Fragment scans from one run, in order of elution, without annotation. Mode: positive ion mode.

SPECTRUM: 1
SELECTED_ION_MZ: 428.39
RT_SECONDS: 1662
                 mass    relative abundance
-------------------------------------------
               309.29                   999
               310.29                   236
               109.11                    39
               129.10                    39
               119.08                    37
               149.14                    37
                97.10                    35
               133.07                    35
               139.12                    35
               163.01                    35
               270.93                    35
               158.97                    33

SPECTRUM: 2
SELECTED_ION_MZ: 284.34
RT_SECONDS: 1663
                 mass    relative abundance
-------------------------------------------
               284.34                   999
               140.00                    66
               284.39                    63
               116.97                    58
               106.88                    56
               139.12                    56
               168.05                    56
               146.99                    51
               153.00                    51
               244.18                    48

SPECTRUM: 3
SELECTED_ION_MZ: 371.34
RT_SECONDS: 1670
                 mass    relative abundance
-------------------------------------------
               268.27                   999
               269.27                   255
               283.27                   176
               284.28                    64
               209.06                    62
               262.07                    62
               138.15                    59
               159.09                    59
               161.14                    59
               203.92                    59
               252.08                    59
                66.05                    56
               123.13                    56
               232.61                    56
               211.21                    50

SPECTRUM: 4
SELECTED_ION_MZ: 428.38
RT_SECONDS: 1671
                 mass    relative abundance
-------------------------------------------
               309.29                   999
               310.29                   409
               426.38                   114
               428.39                   114
               158.97                    95
               109.12                    86
               196.72                    82
               134.07                    76
               207.18                    76
               253.52                    76
               312.34                    76
               367.30                    76
                72.93                    73
               119.09                    73
               175.17                    73
               211.99                    73
               123.12                    70
               189.17                    70
               106.84                    67
               281.15                    67
               109.75                    63
               114.89                    63
               312.29                    63
               135.12                    60
               146.11                    60
               175.15                    60
               121.11                    51

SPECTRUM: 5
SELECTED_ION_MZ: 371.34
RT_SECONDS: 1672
                 mass    relative abundance
-------------------------------------------
               268.27                   999
               269.27                   236
               211.21                   136
               283.27                   121
               270.28                    68
               284.26                    64
               210.16                    58
               158.06                    51
               181.24                    51
               183.08                    49
               123.12                    45
               140.28                    45
                96.09                    43
               137.13                    41
                69.00                    39
                95.08                    39
               105.07                    39
               151.02                    39
               191.68                    39
               109.11                    31

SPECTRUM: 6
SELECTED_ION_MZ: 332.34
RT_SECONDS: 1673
                 mass    relative abundance
-------------------------------------------
               240.27                   999
                91.06                   246
               241.28                   165
               332.34                   133
                92.06                   129
               332.29                    84
               107.05                    81
               332.39                    74
               176.99                    71
               113.93                    68
               149.06                    65
                60.50                    61
               131.00                    61

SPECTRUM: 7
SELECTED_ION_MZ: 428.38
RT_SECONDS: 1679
                 mass    relative abundance
-------------------------------------------
               309.29                   999
               310.29                   184
               247.25                   120
               158.97                    72
               428.39                    56
                97.10                    51
               125.13                    48
               121.11                    41
               109.10                    39
               133.06                    37
                73.95                    35
               197.19                    35
               213.02                    35
               308.91                    35
                45.55                    34
               312.30                    34
               311.29                    30

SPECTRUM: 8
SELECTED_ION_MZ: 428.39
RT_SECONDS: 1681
                 mass    relative abundance
-------------------------------------------
               309.29                   999
               310.29                   233
               186.12                   177
               311.30                   104
               247.26                    67
               148.56                    65
                97.10                    62
               133.06                    62
               152.12                    62
               187.18                    62
               112.46                    56
               198.20                    56
               277.18                    56
                99.05                    53
               158.97                    53
               175.04                    53
               285.26                    53

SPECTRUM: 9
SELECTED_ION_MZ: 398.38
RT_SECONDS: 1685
                 mass    relative abundance
-------------------------------------------
               309.29                   999
               109.10                   123
               310.29                   120
               311.29                   120
               129.10                   114
                97.11                    77
               324.33                    77
                99.08                    71
               119.09                    71
               137.14                    65
               382.94                    65
               158.14                    61
               296.30                    61
               135.12                    58
               398.38                    49

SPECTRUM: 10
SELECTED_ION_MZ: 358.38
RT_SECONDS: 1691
                 mass    relative abundance
-------------------------------------------
               358.38                   999
               340.37                   213
               106.09                   128
               317.00                    56
               134.09                    54
               314.35                    49
               342.36                    49
               198.90                    46
               341.37                    33

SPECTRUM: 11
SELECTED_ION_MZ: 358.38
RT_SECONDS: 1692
                 mass    relative abundance
-------------------------------------------
               358.38                   999
               340.36                   371
               106.09                   164
               314.35                   115
               341.37                   109
               102.10                    83
               296.34                    51
               106.07                    49
               324.37                    49
               342.37                    45
               160.12                    43
               212.48                    41
               289.87                    41

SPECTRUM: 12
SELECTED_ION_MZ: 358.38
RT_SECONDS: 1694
                 mass    relative abundance
-------------------------------------------
               358.38                   999
               106.09                   161
               340.37                   152
               314.35                    96
               341.37                    70
               102.09                    52
               269.09                    50
               276.88                    46
               149.06                    43
               312.09                    43
               200.48                    41
               296.34                    41
               358.25                    41
               342.38                    28

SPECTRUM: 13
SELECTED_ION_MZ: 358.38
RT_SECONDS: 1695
                 mass    relative abundance
-------------------------------------------
               358.38                   999
               340.37                   364
               106.09                   235
               102.09                   122
               314.35                   119
               343.85                    89
               296.35                    76
               324.37                    76
               126.14                    73
               256.15                    69
               113.14                    66
               129.10                    66
               198.90                    56
               315.36                    53

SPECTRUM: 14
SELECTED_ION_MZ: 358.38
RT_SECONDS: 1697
                 mass    relative abundance
-------------------------------------------
               358.38                   999
               341.37                   189
               340.37                   146
               106.09                   135
               105.04                   115
               102.09                    79
               159.12                    68
               138.53                    65
               244.82                    65
               276.96                    62
               121.07                    59
               150.98                    59
               141.96                    56
               150.10                    56
               184.14                    56
               314.35                    56
               324.37                    56
               105.89                    53
               218.87                    53
               341.42                    53
               310.30                    48

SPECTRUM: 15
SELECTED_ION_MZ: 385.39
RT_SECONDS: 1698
                 mass    relative abundance
-------------------------------------------
               324.34                   999
               325.34                   226
               326.34                   102
               297.28                    91
               139.08                    69
               232.90                    55
               169.09                    52
               383.21                    52
               320.24                    50
               119.05                    45
               298.31                    45
               356.20                    45

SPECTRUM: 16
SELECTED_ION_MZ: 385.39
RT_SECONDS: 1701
                 mass    relative abundance
-------------------------------------------
               324.34                   999
               325.34                   359
               297.29                   155
               250.25                    67
               107.05                    64
               123.12                    64
               326.34                    64
               125.03                    61
               162.94                    61
               324.43                    61
               298.29                    58
               267.11                    55
               323.15                    55
               323.92                    55

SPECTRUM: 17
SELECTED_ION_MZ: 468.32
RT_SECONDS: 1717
                 mass    relative abundance
-------------------------------------------
               184.08                   999
               104.11                   608
               285.25                   114
               185.08                   101
               125.00                    98
               286.25                    80
               184.11                    70
               400.86                    70
               174.09                    67
               183.45                    62
               168.07                    60
               450.31                    60
               451.31                    60
               323.20                    57
               409.20                    57
               166.07                    54
               453.37                    54
                74.60                    52
               105.11                    52
               135.66                    52
               181.03                    52
               429.28                    52
               163.12                    49
               278.86                    49
               468.33                    47

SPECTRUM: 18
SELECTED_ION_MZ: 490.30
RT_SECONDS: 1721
                 mass    relative abundance
-------------------------------------------
               431.23                   999
               104.11                   601
               146.99                   537
               285.25                   489
               432.24                   272
               286.25                   119
               490.30                   119
               387.21                    99
               120.08                    85
               184.08                    82
               488.31                    75
                48.01                    71
               177.01                    68
               263.95                    65
               105.12                    61
               433.23                    61
                68.07                    58
               220.94                    58

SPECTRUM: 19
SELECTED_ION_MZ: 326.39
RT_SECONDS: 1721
                 mass    relative abundance
-------------------------------------------
               326.39                   999
               186.23                   593
               184.21                   126
               324.37                   117
               187.23                    87
               326.34                    70
               326.20                    58
               185.83                    56
                98.99                    53
               326.46                    53
                71.49                    51
               185.21                    49
               188.24                    46
               188.44                    46

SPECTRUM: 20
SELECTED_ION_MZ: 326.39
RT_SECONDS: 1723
                 mass    relative abundance
-------------------------------------------
               326.39                   999
               186.23                   374
               187.23                   119
               184.21                    74
               324.36                    42
               129.08                    36
               129.54                    36
               131.08                    32
                70.22                    28
               164.23                    28
               110.11                    26
               117.09                    25

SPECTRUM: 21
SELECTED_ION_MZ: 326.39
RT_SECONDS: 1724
                 mass    relative abundance
-------------------------------------------
               326.39                   999
               186.23                   445
               184.21                    87
               187.23                    68
               324.38                    42
               136.04                    27
               150.30                    27
               300.26                    26
               119.09                    25
               102.92                    24
               138.26                    22
               144.09                    22
               199.07                    22
               326.34                    22

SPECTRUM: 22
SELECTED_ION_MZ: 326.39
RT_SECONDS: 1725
                 mass    relative abundance
-------------------------------------------
               326.39                   999
               186.23                   631
               184.21                    92
               187.23                    89
               154.95                    27
               194.50                    25
               132.05                    22
               139.84                    22
               188.24                    22
                77.85                    21
               125.86                    21
               225.11                    21
                73.78                    20
                77.29                    20
                94.89                    20
               185.22                    20
               227.51                    20
               245.88                    20
               298.10                    20

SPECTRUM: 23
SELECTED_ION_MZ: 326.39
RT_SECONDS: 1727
                 mass    relative abundance
-------------------------------------------
               326.39                   999
               186.23                   596
               184.21                    95
               187.23                    81
               154.84                    29
                46.80                    27
               144.63                    26
               186.91                    26
               230.02                    26
                73.96                    25
               163.80                    25
               324.38                    25
               326.33                    25

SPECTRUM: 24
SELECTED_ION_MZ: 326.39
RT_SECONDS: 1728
                 mass    relative abundance
-------------------------------------------
               326.39                   999
               186.23                   439
               187.23                   168
               184.21                   124
               147.06                    63
               160.13                    52
               299.71                    52
               326.09                    46
               142.02                    44
               147.03                    44
               161.14                    44
               326.46                    44
               150.98                    42
               224.00                    42
               185.61                    38
                47.44                    36

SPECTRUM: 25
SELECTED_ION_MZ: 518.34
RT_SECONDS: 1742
                 mass    relative abundance
-------------------------------------------
               184.08                   999
               104.11                   178
               185.08                   125
               146.99                   116
               135.12                   110
               249.02                    80
               125.00                    74
               518.34                    71
               185.03                    68
               461.22                    68
               112.39                    65
               164.99                    62
               187.09                    59
               244.98                    59
               249.93                    59
               337.27                    48
               311.27                    39

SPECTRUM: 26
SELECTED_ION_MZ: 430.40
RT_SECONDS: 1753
                 mass    relative abundance
-------------------------------------------
               311.30                   999
               312.31                   233
               133.07                   204
               158.97                   156
               171.14                   140
               313.31                    92
               430.40                    69
               151.08                    61
               227.99                    61
               333.89                    54
               310.56                    51
               311.38                    51
               167.01                    49
               226.96                    46

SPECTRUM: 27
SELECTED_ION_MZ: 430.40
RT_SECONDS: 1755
                 mass    relative abundance
-------------------------------------------
               311.30                   999
               312.30                   303
               133.07                   148
               158.97                   130
               111.08                   107
               218.02                    85
               171.14                    81
               413.36                    74
               120.10                    70
               199.23                    70
               311.20                    70
               340.37                    70
               365.13                    70
               428.39                    70
               430.39                    63

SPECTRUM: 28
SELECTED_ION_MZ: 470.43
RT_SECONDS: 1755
                 mass    relative abundance
-------------------------------------------
               226.26                   999
               271.20                   377
               227.26                   230
               244.27                   179
               470.43                   179
               215.14                   121
               245.28                    89
                90.98                    80
               194.95                    80
               197.78                    80
               298.32                    77
               396.36                    77
               227.17                    73
               126.10                    70
               246.27                    70
               255.18                    67
               104.10                    64
               154.45                    64
               122.78                    61
               184.08                    61
               262.92                    61
               316.87                    61
               189.12                    54
               452.42                    54

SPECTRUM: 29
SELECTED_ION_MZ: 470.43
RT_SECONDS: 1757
                 mass    relative abundance
-------------------------------------------
               226.26                   999
               271.20                   299
               227.26                   232
               215.13                   190
               244.27                   167
               199.14                   106
               245.28                   106
               227.16                    88
               225.68                    67
               171.11                    64
               125.44                    62
               271.00                    62
               272.21                    62
                65.42                    59
               270.29                    59
               316.34                    59
               117.33                    57
               151.80                    54
               236.87                    54
               239.16                    54
               273.21                    54
               153.10                    51
               298.32                    51
               301.85                    51
               356.21                    51
               109.10                    49
               214.15                    49
               226.96                    49
               245.18                    49
               470.44                    36

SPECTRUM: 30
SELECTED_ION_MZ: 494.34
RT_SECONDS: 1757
                 mass    relative abundance
-------------------------------------------
               184.08                   999
               185.08                   163
               267.16                   118
               125.00                    94
               226.95                    64
               130.26                    51
               268.16                    49
               166.09                    45
               186.08                    41
               288.93                    41
               158.97                    37
               167.07                    37
               181.17                    37
               282.88                    37
                87.00                    36
               125.27                    36
               220.94                    36
               227.13                    36
               294.88                    36
               298.32                    36
               311.26                    34
               104.11                    32

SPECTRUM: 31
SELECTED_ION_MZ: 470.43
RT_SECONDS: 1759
                 mass    relative abundance
-------------------------------------------
               226.26                   999
               271.20                   425
               244.27                   282
               470.44                   206
               215.14                   176
               227.26                   149
               298.32                   116
               272.20                   113
               227.17                    96
               199.14                    93
               189.12                    86
               107.13                    83
               237.36                    83
                63.10                    73
                97.10                    73
               225.19                    73
               113.14                    70
               270.27                    70
               276.89                    70
               203.98                    66
               213.11                    66
               184.07                    63
               216.14                    63
               276.93                    63
               325.92                    63
               396.35                    53
               228.26                    46
               326.32                    43

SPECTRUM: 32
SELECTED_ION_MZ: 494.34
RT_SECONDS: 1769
                 mass    relative abundance
-------------------------------------------
               184.08                   999
               185.08                   117
               125.00                   103
               298.31                    97
               183.35                    67
               110.13                    54
               221.92                    52
               156.08                    49
               184.13                    49
               238.96                    49
               300.33                    49
               377.21                    49
               186.08                    47
               298.04                    47
               270.29                    45
               426.04                    45
                53.03                    43
               183.95                    43
               220.94                    43
               311.27                    43
               226.95                    36

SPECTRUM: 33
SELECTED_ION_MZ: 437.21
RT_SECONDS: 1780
                 mass    relative abundance
-------------------------------------------
               437.21                   999
               303.13                   360
               304.13                    71
               435.21                    68
               296.15                    65
                65.53                    61
               109.07                    61
               111.12                    61
               169.06                    61
               135.08                    58
               408.19                    49
               299.27                    46

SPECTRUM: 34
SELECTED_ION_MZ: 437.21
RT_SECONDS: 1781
                 mass    relative abundance
-------------------------------------------
               437.21                   999
               303.13                   131
               299.27                    72
               304.14                    64
               169.05                    34
               145.11                    33
               123.12                    30
               155.03                    29
               243.11                    29
               125.81                    28
               143.03                    28
               261.11                    28
               391.08                    28
                84.23                    26
               184.90                    26
               247.11                    26
               256.12                    26
               259.10                    26
               285.26                    26
               260.10                    25
               378.19                    25
               435.34                    25
               191.96                    24

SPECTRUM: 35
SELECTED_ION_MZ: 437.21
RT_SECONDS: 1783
                 mass    relative abundance
-------------------------------------------
               437.21                   999
               303.13                   163
               407.20                    48
               259.11                    42
               299.27                    36
               437.03                    32
               222.15                    29
               107.09                    28
               125.06                    27
               216.37                    26
               377.19                    26
               175.09                    25
               328.66                    25
               157.06                    24
               329.08                    24
               387.20                    24
               437.29                    24
               120.10                    23
               296.56                    23
               437.13                    23
               254.92                    21
               304.14                    21
               321.20                    21
               339.09                    21

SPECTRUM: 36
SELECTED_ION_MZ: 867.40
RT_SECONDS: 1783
                 mass    relative abundance
-------------------------------------------
               453.18                   999
               454.18                   242
               455.18                   207

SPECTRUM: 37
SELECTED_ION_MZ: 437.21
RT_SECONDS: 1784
                 mass    relative abundance
-------------------------------------------
               437.21                   999
               303.13                   170
               304.14                    30
               299.27                    29
               144.03                    22
               169.04                    22
               125.02                    20
               436.99                    20
               103.08                    19
                95.08                    18
               120.09                    17
               135.08                    17
               259.10                    17
               430.96                    17
               434.24                    17
               268.27                    15
               436.87                    12

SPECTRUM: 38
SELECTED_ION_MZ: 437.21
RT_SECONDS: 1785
                 mass    relative abundance
-------------------------------------------
               437.21                   999
               303.13                   115
               299.26                    44
               169.05                    20
               120.09                    14
               250.66                    13
               418.37                    13
               304.14                    13
               155.01                    12
               184.99                    12
               210.97                    11
               291.96                    11
               413.32                    11
               169.01                    11
               184.03                    11
               300.27                    11
               136.93                    10
               229.09                    10
               245.22                    10
               113.02                    10
               121.10                    10
               157.06                    10
               407.19                     7

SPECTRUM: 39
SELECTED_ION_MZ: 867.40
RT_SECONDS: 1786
                 mass    relative abundance
-------------------------------------------
               453.18                   999
               454.18                   252
               455.18                   177

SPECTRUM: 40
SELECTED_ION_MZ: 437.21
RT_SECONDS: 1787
                 mass    relative abundance
-------------------------------------------
               437.21                   999
               303.12                   122
               259.10                    25
               129.05                    18
               175.54                    18
               299.27                    17
               225.22                    16
               121.10                    14
               260.64                    14
               153.54                    14
               304.14                    13
               120.09                    13
               169.05                    13
               428.74                    13
               257.04                    12
               341.29                    12
               345.23                    12
               407.21                    12
               410.22                    12
               437.07                    12
               437.43                    12

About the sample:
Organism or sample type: Homo sapiens
Acquired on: maXis
Sample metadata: material: sputum; clinical group: non-CF healthy; method: maXis instrument, HPLC
Dataset: CF sputum HPLC CF v non-CF maxis
